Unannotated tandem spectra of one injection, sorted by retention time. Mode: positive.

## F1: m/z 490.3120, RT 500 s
117.091,1
133.086,5
144.076,4
161.115,1
166.089,2
177.113,4
188.100,2
289.166,1
333.190,3
377.219,2
419.221,1
465.282,1
481.271,1
487.303,4
487.359,4
487.809,5
488.308,1
488.362,1
490.313,100

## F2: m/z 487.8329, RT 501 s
133.087,89
144.077,55
166.091,37
177.113,100
218.097,23
221.137,56
262.127,24
277.101,32
289.164,69
331.170,24
333.185,66
377.213,41
419.218,43
421.243,28
435.229,23
463.244,23
465.287,34
482.259,24
485.349,28

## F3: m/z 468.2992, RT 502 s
133.087,6
144.079,3
166.086,1
175.098,1
177.114,3
207.054,1
233.071,3
240.109,2
277.097,2
289.159,2
333.187,3
371.234,2
375.198,2
385.180,1
419.223,1
443.781,2
465.299,5
465.788,6
466.307,3
466.794,2
468.299,100

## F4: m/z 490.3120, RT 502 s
133.084,6
144.077,10
177.113,6
333.185,5
377.212,7
481.260,6
487.305,7
487.356,19
487.802,7
488.314,7
488.362,8
490.313,100

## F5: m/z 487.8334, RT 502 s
133.087,100
144.081,31
165.091,24
177.113,39
248.208,26
289.158,46
291.226,29
333.190,26
375.198,32
381.177,26
417.212,29
481.256,34
485.345,26

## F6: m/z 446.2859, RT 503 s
133.089,4
177.115,2
207.056,3
222.155,2
289.166,3
333.189,5
334.198,2
419.225,2
421.260,2
443.276,4
443.331,5
443.774,3
444.336,8
446.286,100

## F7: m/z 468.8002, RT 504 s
133.089,9
333.191,12
466.309,25
468.799,100

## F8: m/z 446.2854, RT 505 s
333.191,10
443.335,38
444.338,21
446.285,100

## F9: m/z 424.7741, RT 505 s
324.326,100
325.329,10
424.774,9

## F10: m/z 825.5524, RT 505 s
825.551,100

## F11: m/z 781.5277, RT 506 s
781.392,1
781.526,100

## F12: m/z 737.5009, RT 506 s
737.500,100

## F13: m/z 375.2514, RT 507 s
139.050,5
145.019,5
174.075,4
189.045,6
233.071,10
249.112,7
251.082,9
277.094,13
333.210,4
338.338,5
355.227,5
355.730,4
375.251,100

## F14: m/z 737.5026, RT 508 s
177.111,1
737.501,100

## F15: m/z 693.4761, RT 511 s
693.476,100

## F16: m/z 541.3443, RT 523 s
133.085,4
177.111,6
333.180,6
538.837,6
541.344,100

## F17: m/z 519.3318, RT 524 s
133.088,7
144.078,8
160.977,3
162.990,6
177.111,7
181.006,3
221.135,5
233.061,3
359.209,4
360.216,4
516.322,5
516.813,5
517.371,43
519.332,100

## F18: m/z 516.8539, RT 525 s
133.086,48
144.077,40
166.090,38
177.111,79
188.103,44
211.180,42
221.141,36
333.192,100
377.220,35

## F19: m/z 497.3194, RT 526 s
133.085,8
144.076,3
177.114,8
188.106,3
289.164,6
333.187,5
377.206,3
427.208,4
428.207,3
494.313,7
494.821,7
497.318,100

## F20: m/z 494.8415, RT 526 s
133.086,76
144.077,100
166.092,75
177.111,96
289.157,58
333.191,88
377.217,97
421.241,51
427.211,80
469.346,55
481.255,42

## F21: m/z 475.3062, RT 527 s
133.085,6
166.089,5
177.112,12
289.164,5
472.295,8
472.792,4
473.340,37
475.305,100

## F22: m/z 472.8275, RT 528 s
144.079,100
177.113,76
188.104,47
315.217,42
333.186,93
377.215,64
450.273,44

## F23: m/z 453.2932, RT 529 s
333.191,6
393.201,8
450.284,9
451.280,5
453.291,100

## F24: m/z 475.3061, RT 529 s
337.162,17
472.810,15
473.343,60
473.800,13
475.305,100

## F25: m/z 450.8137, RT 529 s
133.086,100
144.076,45
177.111,60
233.074,47
333.184,80

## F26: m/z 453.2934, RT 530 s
133.087,10
311.188,9
333.189,13
450.783,13
453.292,100

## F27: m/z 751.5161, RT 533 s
751.515,100

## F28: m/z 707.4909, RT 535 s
707.490,100
707.706,1

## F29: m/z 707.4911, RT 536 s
707.490,100

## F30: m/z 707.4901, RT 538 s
705.432,3
707.492,100

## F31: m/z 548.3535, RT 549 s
144.077,5
545.401,9
546.401,6
548.351,100

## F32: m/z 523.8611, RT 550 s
133.087,100
144.076,54
166.089,46
177.114,51
188.105,36
413.284,53
421.240,30

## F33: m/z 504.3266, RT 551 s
133.088,5
144.077,4
166.095,3
177.111,3
188.097,4
333.186,3
347.165,2
481.265,3
501.309,4
501.372,3
501.808,2
502.311,5
504.325,100

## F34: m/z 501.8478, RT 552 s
133.087,72
144.079,30
166.091,51
177.113,49
289.160,69
333.184,46
375.195,30
377.211,100
419.215,34
463.254,41
482.266,31

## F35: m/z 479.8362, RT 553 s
133.086,100
144.077,76
177.111,74
178.113,30
233.082,33
289.159,37
333.190,47
375.200,28
377.214,41
419.230,31
437.236,33
463.245,39

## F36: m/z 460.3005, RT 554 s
221.135,5
233.074,6
251.083,5
333.188,4
377.224,10
457.798,6
460.300,100

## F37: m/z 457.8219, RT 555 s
133.088,82
144.079,56
177.112,100
233.072,73
289.162,61
377.217,83
413.276,66
435.279,58

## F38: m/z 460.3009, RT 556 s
133.085,9
177.115,9
457.285,10
458.301,5
460.298,100

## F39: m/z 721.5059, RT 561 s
721.504,100

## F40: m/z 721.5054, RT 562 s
721.505,100

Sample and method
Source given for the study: Homo sapiens
Instrument: maXis
Health: no asthma
Material: child mattress dust
Title: Mattress Dust
